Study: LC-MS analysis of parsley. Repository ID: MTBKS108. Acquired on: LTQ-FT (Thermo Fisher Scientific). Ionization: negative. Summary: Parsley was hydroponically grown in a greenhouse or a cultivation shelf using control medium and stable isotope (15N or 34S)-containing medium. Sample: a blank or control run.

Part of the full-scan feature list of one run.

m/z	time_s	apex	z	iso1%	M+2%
1381.7986	2105	1.0e3	-	-	-
789.6352	2107	7.8e2	-	-	-
1105.4580	2109	8.3e2	-	-	-
502.4883	2109	7.0e2	-	-	-
690.9040	2117	1.1e3	-	-	-
789.6628	2133	9.6e2	-	-	-
502.5045	2136	7.0e2	-	-	-
614.1906	2138	1.4e3	-	-	-
614.1716	2140	1.6e3	-	-	-
552.7561	2140	1.2e3	-	-	-
789.6269	2147	8.7e2	-	-	-
690.9241	2149	1.4e3	-	-	-
614.1515	2149	1.3e3	-	-	-
552.7430	2149	1.3e3	-	-	-
235.9262	2149	8.4e2	-	-	-
921.2193	2149	7.2e2	-	-	-
1105.4557	2153	9.3e2	-	-	-
614.1427	2155	8.5e2	-	-	-
614.1659	2157	1.2e3	-	-	-
690.9040	2159	6.8e2	-	-	-
614.1550	2161	1.5e3	-	-	-
789.6083	2161	9.0e2	-	-	-
502.4867	2164	7.5e2	-	-	-
1105.4706	2170	7.9e2	-	-	-
614.1233	2176	1.4e3	-	-	-
552.7162	2176	1.1e3	-	-	-
789.5884	2176	8.6e2	-	-	-
921.1841	2176	7.0e2	-	-	-
235.9260	2188	7.0e2	-	-	-
235.9260	2201	7.1e2	-	-	-
614.1374	2203	1.5e3	-	-	-
552.7238	2203	1.2e3	-	-	-
690.9190	2210	1.5e3	-	-	-
614.1523	2210	1.4e3	-	-	-
552.7381	2210	1.2e3	-	-	-
502.4901	2211	7.4e2	-	-	-
1105.4515	2216	1.0e3	-	-	-
1381.8056	2220	9.5e2	-	-	-
552.7532	2222	7.9e2	-	-	-
502.4792	2227	6.9e2	-	-	-
789.6051	2229	9.2e2	-	-	-
1105.4594	2234	8.6e2	-	-	-
690.9264	2236	1.4e3	-	-	-
614.1617	2236	1.4e3	-	-	-
690.8986	2245	1.2e3	-	-	-
614.1352	2245	1.2e3	-	-	-
552.7233	2245	1.0e3	-	-	-
789.5991	2245	8.5e2	-	-	-
1381.8121	2258	1.0e3	-	-	-
502.4909	2264	6.9e2	-	-	-
552.7386	2283	1.2e3	-	-	-
1105.4430	2285	9.7e2	-	-	-
1105.4758	2296	9.6e2	-	-	-
789.6307	2298	9.3e2	-	-	-
1381.8274	2300	1.1e3	-	-	-
502.4960	2300	8.1e2	-	-	-
552.7423	2302	1.2e3	-	-	-
690.9076	2304	1.1e3	-	-	-
614.1760	2314	1.3e3	-	-	-
552.7614	2314	1.1e3	-	-	-
690.9366	2316	1.2e3	-	-	-
614.1282	2322	1.4e3	-	-	-
552.7151	2322	1.0e3	-	-	-
690.9140	2325	1.6e3	-	-	-
552.7328	2325	1.2e3	-	-	-
1105.4452	2325	1.1e3	-	-	-
614.1694	2332	1.1e3	-	-	-
1105.4643	2342	9.6e2	-	-	-
502.4980	2342	7.0e2	-	-	-
614.1545	2345	1.6e3	-	-	-
1381.8086	2345	1.0e3	-	-	-
789.6249	2345	9.7e2	-	-	-
552.7273	2350	1.1e3	-	-	-
614.1464	2355	1.5e3	-	-	-
789.6130	2355	9.2e2	-	-	-
690.8824	2359	1.3e3	-	-	-
552.7114	2359	1.1e3	-	-	-
552.7244	2364	1.2e3	-	-	-
614.1343	2366	1.5e3	-	-	-
502.4757	2366	7.7e2	-	-	-
502.4896	2374	8.3e2	-	-	-
614.1549	2376	1.7e3	-	-	-
789.6169	2378	1.0e3	-	-	-
552.7403	2381	1.4e3	-	-	-
345.4648	2381	7.4e2	-	-	-
517.9687	2386	8.7e2	-	-	-
614.1326	2390	1.1e3	-	-	-
614.1616	2398	1.2e3	-	-	-
614.1729	2398	1.0e3	-	-	-
690.9438	2398	9.1e2	-	-	-
552.7460	2398	7.8e2	-	-	-
552.7391	2409	1.3e3	-	-	-
1105.4486	2411	9.7e2	-	-	-
502.4813	2413	7.1e2	-	-	-
614.1260	2418	1.5e3	-	-	-
1381.7853	2421	1.1e3	-	-	-
1105.4346	2421	1.1e3	-	-	-
614.1543	2430	1.4e3	-	-	-
921.2101	2440	7.0e2	-	-	-
614.1336	2442	1.4e3	-	-	-
614.1583	2447	1.7e3	-	-	-
614.1482	2459	1.6e3	-	-	-
552.7351	2468	1.2e3	-	-	-
789.6114	2468	9.7e2	-	-	-
480.4938	2476	9.8e2	-	-	-
690.8831	2478	1.4e3	-	-	-
789.5772	2478	9.0e2	-	-	-
690.9001	2482	1.5e3	-	-	-
552.7229	2482	1.4e3	-	-	-
502.4784	2482	8.2e2	-	-	-
614.1247	2487	1.4e3	-	-	-
552.7166	2487	1.0e3	-	-	-
219.8451	2487	7.1e2	-	-	-
614.1516	2491	1.7e3	-	-	-
690.9149	2491	1.5e3	-	-	-
1105.4507	2491	1.0e3	-	-	-
368.4844	2492	7.3e2	-	-	-
614.1598	2494	9.5e2	-	-	-
690.9283	2494	8.7e2	-	-	-
1381.7998	2499	1.1e3	-	-	-
1381.7677	2501	1.1e3	-	-	-
502.4737	2509	7.5e2	-	-	-
614.1122	2511	7.4e2	-	-	-
219.8453	2511	7.2e2	-	-	-
1105.4232	2517	1.1e3	-	-	-
614.1354	2522	2.0e3	-	-	-
921.2011	2522	7.0e2	-	-	-
345.4565	2522	6.8e2	-	-	-
368.4901	2528	7.3e2	-	-	-
789.6101	2541	1.3e3	-	-	-
1381.8031	2541	1.2e3	-	-	-
614.1470	2543	1.8e3	-	-	-
690.9196	2543	1.7e3	-	-	-
552.7342	2543	1.6e3	-	-	-
502.4866	2543	1.0e3	-	-	-
345.4636	2543	7.9e2	-	-	-
921.2164	2543	7.0e2	-	-	-
614.1541	2551	1.6e3	-	-	-
1105.4534	2551	1.1e3	-	-	-
789.6233	2551	9.9e2	-	-	-
480.7082	2557	7.1e2	-	-	-
614.1686	2570	1.7e3	-	-	-
690.9360	2573	1.6e3	-	-	-
502.5045	2573	8.0e2	-	-	-
552.7619	2578	1.4e3	-	-	-
789.6542	2578	9.9e2	-	-	-
219.8449	2578	7.2e2	-	-	-
552.7439	2583	1.4e3	-	-	-
690.9243	2586	1.7e3	-	-	-
1381.8183	2586	1.2e3	-	-	-
789.6221	2586	1.1e3	-	-	-
1165.9895	2586	1.1e3	-	-	-
271.0674	2586	9.1e2	-	-	-
921.2280	2586	7.9e2	-	-	-
518.9651	2595	7.5e2	-	-	-
614.1669	2598	1.6e3	-	-	-
345.4710	2598	8.1e2	-	-	-
325.1500	2598	6.8e2	-	-	-
271.0673	2600	8.7e2	-	-	-
690.9041	2608	1.4e3	-	-	-
614.1385	2608	1.3e3	-	-	-
552.7245	2608	1.1e3	-	-	-
517.9695	2610	8.5e2	-	-	-
690.9286	2613	1.6e3	-	-	-
520.4667	2613	1.1e3	-	-	-
520.3410	2613	8.9e2	-	-	-
750.9934	2613	8.4e2	-	-	-
345.4658	2613	8.2e2	-	-	-
368.4965	2613	6.9e2	-	-	-
517.3481	2621	9.3e2	-	-	-
552.7327	2627	1.2e3	-	-	-
611.6096	2627	6.9e2	-	-	-
368.5017	2633	8.5e2	-	-	-
690.9455	2640	1.4e3	-	-	-
614.1611	2643	1.9e3	-	-	-
552.7478	2643	1.5e3	-	-	-
789.6315	2650	1.2e3	-	-	-
1105.4670	2650	1.1e3	-	-	-
502.4959	2650	8.3e2	-	-	-
225.0619	2653	6.8e2	-	-	-
789.6120	2655	1.2e3	-	-	-
205.0903	2655	9.8e2	-	-	-
614.1512	2658	1.6e3	-	-	-
482.4271	2661	7.3e2	-	-	-
690.9154	2665	1.5e3	-	-	-
502.4888	2665	8.8e2	-	-	-
552.7321	2667	1.5e3	-	-	-
614.1729	2670	1.8e3	-	-	-
690.9405	2670	1.7e3	-	-	-
1105.4901	2670	1.1e3	-	-	-
271.0674	2675	1.3e3	-	-	-
502.5047	2675	8.4e2	-	-	-
614.1498	2689	1.7e3	-	-	-
502.4886	2689	8.9e2	-	-	-
368.4957	2689	8.9e2	-	-	-
921.2236	2689	6.8e2	-	-	-
614.1600	2692	1.7e3	-	-	-
690.9296	2692	1.6e3	-	-	-
1105.4722	2692	1.2e3	-	-	-
219.8455	2692	8.0e2	-	-	-
